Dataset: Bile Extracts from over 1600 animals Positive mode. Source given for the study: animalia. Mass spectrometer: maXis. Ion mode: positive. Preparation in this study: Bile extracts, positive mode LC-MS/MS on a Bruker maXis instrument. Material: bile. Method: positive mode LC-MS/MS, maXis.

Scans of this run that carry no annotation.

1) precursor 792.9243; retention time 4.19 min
+++ (30-100%): 462.2636	463.2703	480.2775. ++ (5-30%): 337.2520	464.2675	481.2845	498.2867	500.2112	518.2233	538.2769	554.2481. + (0-5%): 227.1382	319.2414	337.1903	338.2545	463.1681	481.2390	482.2679	499.2897	501.2129	502.2648	516.2892	520.2694	536.2459	539.2789	560.2674.

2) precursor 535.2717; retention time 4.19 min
+++ (30-100%): 337.2518	462.2673. ++ (5-30%): 126.0220	148.0040	208.0643	227.1449	319.2401	338.2548	395.2528	413.2668	463.2714	464.2675	480.2763	484.2459	500.2144	502.2552	518.2198	520.2653. + (0-5%): 159.1165	199.1445	209.1337	213.1647	227.1792	295.2397	320.2482	352.1508	359.2352	481.2409	481.2773	498.2867	501.2176	519.2166.

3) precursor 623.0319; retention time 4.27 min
+++ (30-100%): 477.9894	540.0068	558.0184	623.0321. ++ (5-30%): 289.9440	290.9286	331.9547	351.9590	353.9553	393.9687	395.9650	413.9785	415.9700	455.9870	457.9844	475.9946	541.0084. + (0-5%): 125.9916	269.9417	287.9496	291.9389	329.9588	333.9482	373.9644	411.9814	478.9873.

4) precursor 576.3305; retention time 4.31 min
+++ (30-100%): 337.2520	462.2645	463.2676. ++ (5-30%): 126.0177	159.1191	185.1299	199.1433	208.0644	209.1348	211.1418	213.1621	227.1403	228.1472	229.1624	241.1903	260.1014	269.1909	319.2143	319.2412	320.2426	337.1907	338.2520	464.2642	480.2418	480.2812	494.3721	516.1876	536.2255	554.2048	554.2484	556.2637	557.2398. + (0-5%): 163.1397	241.1559	274.0996	368.1895.

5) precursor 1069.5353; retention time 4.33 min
+++ (30-100%): 462.2693	538.2762	554.2449. ++ (5-30%): 337.2549	463.2614	464.2712	480.2709	481.2760	498.2923	500.2161	501.2173	502.2639	516.2998	518.2299	519.2231	520.2390	520.2766	539.2714	540.2842	555.2544	560.2535	561.2665	961.3804	961.4720	962.4686	963.4746	979.4803	1015.4861	1016.5082	1033.5206	1034.5187	1035.5153	1051.5187	1052.5150	1053.5072	1053.5826.

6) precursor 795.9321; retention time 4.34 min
+++ (30-100%): 462.2648	463.2691	480.2794	538.2787	539.2834	560.2620. ++ (5-30%): 208.0679	227.1469	319.2453	337.2491	338.2557	395.2612	413.2533	462.1736	464.2714	465.2842	481.2829	498.2834	499.2849	500.1663	500.2017	500.2442	502.2688	503.2645	516.2845	518.2408	518.2715	520.2721	521.2830	538.1481	539.1959	540.2818	554.2463	561.2615. + (0-5%): 518.2037	519.2261.

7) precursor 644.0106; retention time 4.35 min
+++ (30-100%): 554.2466. ++ (5-30%): 536.2349	554.1702	555.2482	556.2520	644.0090. + (0-5%): 108.0726	120.0906	131.0923	184.0538	227.1421	245.1292	263.1171	275.1413	337.2525	397.2971	462.2586	465.2834	499.2919	537.2520	554.0897	556.1791	572.2413	573.2068	573.2635	603.2128	611.3138.

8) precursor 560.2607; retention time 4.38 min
+++ (30-100%): 560.2608. ++ (5-30%): 337.2535	554.2465	558.2527. + (0-5%): 130.0793	209.1272	213.1645	226.0096	227.1660	281.2261	319.2394	320.2234	337.2294	338.2589	362.1215	365.6531	382.2626	413.3074	486.2358	500.2137	506.1833	506.2283	507.2223	516.1854	522.2211	524.2100	524.2448	525.2214	534.1633	535.2053	536.2297	540.2262	542.2328	554.1760	555.1570	555.2394.

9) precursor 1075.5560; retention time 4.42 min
+++ (30-100%): 538.2738	560.2648. ++ (5-30%): 338.2581	395.2292	462.2517	480.2619	498.2725	500.2132	502.2520	520.2598	521.2716	539.2320	539.2838	540.2838	542.1541	542.2526	554.2328	556.2162	561.2714	562.2653	563.2701	1055.5228	1056.5333	1073.5018. + (0-5%): 148.0065	265.2676	463.2526	464.2661	499.2750	504.2825	541.2822	555.2303	560.3538	1063.1866.

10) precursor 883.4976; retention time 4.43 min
+++ (30-100%): 560.2630	883.4992. ++ (5-30%): 143.1076	337.2497	462.2580	463.2789	499.3142	554.2363	561.2727	562.3131	633.2387	633.2919	633.3434	634.3307	635.3402	642.3805	686.3268	686.3920	759.4213	760.3627	760.4384	761.4365	881.4258	881.4830. + (0-5%): 227.1459	290.0712	483.1581	492.2731	500.1441	508.2471	633.1797	677.0938	758.2551	758.3898	796.0783.

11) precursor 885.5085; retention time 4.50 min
+++ (30-100%): 883.4836	885.5112. ++ (5-30%): 343.1666	468.2304	560.2759	561.2525	633.3212	634.3290	635.3563	759.3749	759.4177	760.4310	761.3535	761.4175	883.4044. + (0-5%): 265.0763	518.2378	542.2410	554.2548	560.2133	560.2444	634.2871	714.0233	758.3192	758.3808	760.3320	762.3589	881.4674.

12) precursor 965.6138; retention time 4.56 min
+++ (30-100%): 412.2833	430.2935. ++ (5-30%): 337.2508	413.2866	431.2965	448.3047	449.3037	464.2813	465.2857	466.3138	467.3171. + (0-5%): 319.2397	338.2555	414.2900	432.3010	482.2936.
